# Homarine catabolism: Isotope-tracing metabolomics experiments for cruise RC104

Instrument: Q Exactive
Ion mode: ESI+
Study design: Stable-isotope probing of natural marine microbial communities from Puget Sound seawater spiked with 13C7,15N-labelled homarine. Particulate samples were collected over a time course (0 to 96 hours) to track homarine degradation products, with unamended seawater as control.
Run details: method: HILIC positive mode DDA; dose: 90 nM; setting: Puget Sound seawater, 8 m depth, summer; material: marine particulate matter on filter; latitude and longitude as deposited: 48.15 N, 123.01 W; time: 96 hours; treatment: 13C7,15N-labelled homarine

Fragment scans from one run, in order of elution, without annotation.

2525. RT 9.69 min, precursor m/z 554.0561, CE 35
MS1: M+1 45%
75.9335 277
76.0483 284
86.0968 244
125.1518 280
191.1353 297
233.0148 250
243.1195 301
294.8540 267
301.9980 999
470.7606 252

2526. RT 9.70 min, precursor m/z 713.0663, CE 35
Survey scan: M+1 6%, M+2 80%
71.0377 193
73.0348 50
88.0641 510
90.0611 117
105.0902 56
177.0435 778
179.0405 999
181.0374 188
230.0465 50
234.0410 35
283.0496 343
285.0468 815
287.0438 526
289.0412 65
332.7812 30
336.0526 226
338.0498 739
340.0469 723
342.0438 145
359.9547 36
377.1725 33
391.0547 39
393.0490 45
479.8444 37
639.5956 32
683.9787 35
685.5773 30
693.4556 35

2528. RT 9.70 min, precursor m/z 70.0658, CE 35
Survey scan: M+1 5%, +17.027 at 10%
68.0502 16
70.0658 999

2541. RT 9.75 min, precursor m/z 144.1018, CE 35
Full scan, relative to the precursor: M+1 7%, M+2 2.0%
58.0659 15
144.1018 999

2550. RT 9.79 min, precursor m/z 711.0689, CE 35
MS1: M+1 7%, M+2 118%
71.0377 183
88.0641 424
90.0611 95
105.0903 46
124.0403 40
177.0434 971
179.0405 672
181.0374 59
230.0465 57
232.0435 58
283.0497 629
285.0467 798
287.0436 191
336.0529 481
338.0497 999
340.0468 310
391.0535 48

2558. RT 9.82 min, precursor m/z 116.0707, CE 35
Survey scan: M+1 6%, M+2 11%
70.0658 999
116.0708 335

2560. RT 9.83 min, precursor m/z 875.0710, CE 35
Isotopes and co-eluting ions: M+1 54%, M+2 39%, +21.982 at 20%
62.0820 821
79.0593 999
140.0478 790
245.9612 811
250.2641 819
256.7952 866
269.0918 763
287.0437 928
349.0309 871
354.8903 758
370.2184 923
379.2084 965
415.1631 844
448.5370 887
452.1316 787
496.7691 792
520.3909 755
521.7720 828
681.7853 850
803.9286 938
869.1287 887

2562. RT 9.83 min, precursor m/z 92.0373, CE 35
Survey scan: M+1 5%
50.9966 59
52.0190 999
53.0597 72
55.0154 78
65.0267 137
92.0374 109

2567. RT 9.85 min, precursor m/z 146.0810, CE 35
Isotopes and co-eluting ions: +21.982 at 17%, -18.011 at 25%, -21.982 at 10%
60.0814 141
79.0181 56
82.0656 144
87.0446 123
90.0554 283
99.0834 53
99.9956 56
100.0761 999
105.0518 48
146.0812 704

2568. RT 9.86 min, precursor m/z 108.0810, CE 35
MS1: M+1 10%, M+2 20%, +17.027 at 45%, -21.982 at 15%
50.6063 13
53.8076 12
54.7674 12
56.9137 12
58.1271 12
66.5795 13
82.6328 12
83.1345 12
87.2478 12
108.0810 999

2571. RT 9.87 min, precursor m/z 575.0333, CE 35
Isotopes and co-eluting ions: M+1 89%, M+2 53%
56.9125 767
64.0922 770
86.8845 793
94.0816 751
100.0027 671
127.9662 739
129.1024 877
201.8971 915
313.1125 803
476.7891 967
545.3178 999
552.4571 898

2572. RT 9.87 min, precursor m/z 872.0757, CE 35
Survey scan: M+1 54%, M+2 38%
77.0847 280
177.0439 622
179.0405 506
221.2641 893
251.9909 311
285.0466 712
338.0500 999
339.8973 293
340.0471 721
356.0366 342
412.8348 367
441.9750 333
452.3798 311
573.3243 327

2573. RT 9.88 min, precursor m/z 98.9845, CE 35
98.9846 999
99.0557 14

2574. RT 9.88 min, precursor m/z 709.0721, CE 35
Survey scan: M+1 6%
71.0377 166
88.0641 383
177.0433 999
179.0404 288
230.0468 38
283.0496 719
285.0466 423
336.0527 622
338.0497 573

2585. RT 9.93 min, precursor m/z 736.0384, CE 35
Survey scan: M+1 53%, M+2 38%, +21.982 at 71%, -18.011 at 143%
56.0398 246
91.9669 310
111.1245 271
116.9281 287
199.9706 444
263.2015 301
301.9751 999
323.9822 299
360.9756 394
511.7379 344
542.1479 339
544.8828 364
602.0454 324
714.9969 669

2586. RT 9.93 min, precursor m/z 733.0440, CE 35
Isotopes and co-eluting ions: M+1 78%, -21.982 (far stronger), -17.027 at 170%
62.0143 881
220.9928 999
263.9833 939
412.3326 736
488.6673 731
568.8040 778
639.9015 814

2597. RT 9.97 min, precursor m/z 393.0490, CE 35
75.0702 510
79.0557 592
150.9751 620
177.0442 652
179.0406 999
263.2314 579
269.0468 543

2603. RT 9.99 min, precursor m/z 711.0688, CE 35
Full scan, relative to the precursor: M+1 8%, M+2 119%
71.0377 201
88.0641 499
90.0611 120
105.0904 36
124.0404 36
177.0434 999
179.0403 655
181.0374 87
220.8551 32
220.8657 41
230.0468 59
232.0441 57
283.0496 512
285.0465 854
287.0435 192
336.0527 479
338.0498 970
340.0464 318
391.0528 68
444.0552 31

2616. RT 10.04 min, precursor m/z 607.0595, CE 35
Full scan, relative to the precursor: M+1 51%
67.0998 91
71.0377 228
88.0642 665
90.0611 265
145.9079 74
153.9349 73
167.9481 74
177.0434 583
179.0404 999
180.0887 77
181.0373 376
226.7980 86
227.9131 79
239.0235 76
283.0493 215
285.0464 630
287.0436 562
336.0529 170
338.0499 505
340.0464 661
342.0444 146
400.1435 78
470.8242 78

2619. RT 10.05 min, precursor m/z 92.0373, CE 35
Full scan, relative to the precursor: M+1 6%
51.9828 89
52.0190 999
65.0268 286
92.0375 145

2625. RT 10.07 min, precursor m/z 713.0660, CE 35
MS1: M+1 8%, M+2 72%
71.0378 160
73.0346 58
88.0642 440
90.0612 162
105.0905 36
177.0435 841
179.0406 999
181.0377 178
232.0441 83
283.0499 335
285.0468 743
287.0439 477
289.0408 55
301.9754 70
336.0529 168
338.0501 810
340.0473 693
342.0443 130
391.0539 56
393.0507 81
446.0538 40

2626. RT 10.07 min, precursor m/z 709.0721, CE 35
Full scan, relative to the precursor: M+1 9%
71.0378 119
88.0641 341
90.0613 34
105.0905 37
177.0434 999
179.0405 271
221.2430 41
230.0466 52
283.0497 656
285.0468 377
336.0528 629
338.0497 540
389.0544 36
391.0537 49

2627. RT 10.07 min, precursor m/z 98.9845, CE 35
98.9846 999
99.0556 25
99.0921 5

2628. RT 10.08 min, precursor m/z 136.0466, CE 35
63.0270 795
64.0264 175
64.0304 546
73.0291 901
74.0324 999
91.0548 39
119.0494 31

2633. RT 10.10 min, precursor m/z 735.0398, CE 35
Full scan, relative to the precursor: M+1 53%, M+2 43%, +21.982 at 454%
56.0669 80
59.0076 77
78.0790 94
79.0228 81
89.9186 112
100.0165 83
120.1106 87
128.1242 77
165.1718 88
177.0440 120
213.8923 371
213.9055 999
222.9896 113
257.1192 88
301.9754 221
340.1408 111
382.0000 98

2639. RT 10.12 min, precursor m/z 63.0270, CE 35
59.9672 15
61.0114 270
63.0270 999

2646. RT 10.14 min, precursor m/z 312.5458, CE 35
52.4729 379
55.0999 387
57.2029 410
58.2042 376
59.4557 343
59.4694 483
61.7773 438
61.8149 362
64.3064 504
91.0548 999
107.5275 443
121.1951 373
126.7420 478
153.7824 371
177.0438 505
240.4968 405
267.8542 382

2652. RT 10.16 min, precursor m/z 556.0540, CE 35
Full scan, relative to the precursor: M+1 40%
70.0658 322
88.0641 341
88.9507 305
111.8438 293
142.9338 358
178.0721 336
179.0405 999
181.0376 465
226.8316 392
289.0417 352
295.8104 330
310.0823 356
320.1041 289
339.8030 351
340.0482 488
342.0457 411
388.2781 319
553.1241 358

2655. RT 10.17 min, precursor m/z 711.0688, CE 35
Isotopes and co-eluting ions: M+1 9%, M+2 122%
71.0378 153
88.0641 392
90.0611 73
105.0905 39
177.0434 999
179.0405 647
181.0377 62
220.8689 56
230.0466 58
232.0439 67
283.0497 444
285.0466 715
287.0440 167
336.0529 483
338.0498 947
340.0469 298
391.0523 79
393.0493 37
444.0552 48

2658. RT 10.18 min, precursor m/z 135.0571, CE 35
63.0270 757
73.0290 999

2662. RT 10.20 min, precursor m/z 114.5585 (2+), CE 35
50.2424 56
51.0844 65
58.0659 70
58.4468 54
59.0612 61
68.9836 68
70.0659 97
72.0814 999
73.0291 139
78.8039 60
79.0549 93
80.6518 70
86.4859 65
92.1687 58
96.0812 73
96.1706 57
97.0845 58
98.0968 136
102.6345 57
103.7300 75
103.9444 55
218.8872 297
218.8968 100

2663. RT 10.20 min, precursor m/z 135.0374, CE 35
55.0186 35
63.0270 795
73.0290 999

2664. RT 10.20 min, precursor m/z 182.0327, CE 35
326.1009 671
328.0464 678
469.1109 799
555.3000 758
698.2278 670
764.2001 864
802.1450 659
929.4473 746
961.3888 728
1223.4034 751
1547.3802 777
1893.1975 999
3580.2742 887

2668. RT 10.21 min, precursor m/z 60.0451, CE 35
60.0452 763
60.0581 335
60.0645 999

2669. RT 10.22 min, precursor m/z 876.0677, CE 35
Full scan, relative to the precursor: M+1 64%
71.0377 103
90.0611 84
106.0134 74
158.8619 88
177.0435 419
179.0404 671
181.0372 252
283.0496 126
285.0465 586
285.9833 91
287.0432 496
289.0415 160
319.9172 78
326.3953 83
338.0493 724
339.0500 103
340.0466 999
342.0441 425
391.0516 109
393.0495 285
394.0494 99
395.0458 117
446.0538 169
447.0492 172
448.0497 179
549.9020 85
550.5723 87
555.0557 150
584.1486 79
666.3203 81

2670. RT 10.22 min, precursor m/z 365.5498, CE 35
56.0312 816
62.0203 787
73.0709 740
171.9557 761
179.0408 771
193.1337 999
197.1609 699
338.0506 777

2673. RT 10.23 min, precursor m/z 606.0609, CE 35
54.9907 167
63.9865 174
88.0643 271
142.9314 184
177.0436 789
179.0403 999
185.0269 182
221.9119 201
221.9230 389
223.0984 198
279.6998 183
284.3358 186
285.0467 688
287.0447 342
336.0532 371
338.0496 843
340.0480 601
358.7513 163
407.0674 182
554.2875 201

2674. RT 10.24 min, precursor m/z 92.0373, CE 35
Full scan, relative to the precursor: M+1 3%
52.0190 999
65.0267 141
76.9310 96
92.0373 135

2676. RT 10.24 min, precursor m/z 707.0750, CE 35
71.0378 144
88.0641 341
177.0434 999
230.0471 64
283.0497 939
336.0529 951

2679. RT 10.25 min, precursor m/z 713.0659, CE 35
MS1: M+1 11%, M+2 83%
71.0377 152
73.0347 63
88.0641 368
90.0611 146
105.0905 42
177.0434 764
179.0404 999
181.0374 165
230.0470 45
232.0441 71
234.0409 34
283.0495 342
285.0465 858
287.0434 426
289.0411 57
336.0522 246
338.0498 832
339.0482 45
340.0470 778
342.0437 134
391.0532 74
393.0506 88
446.0526 50
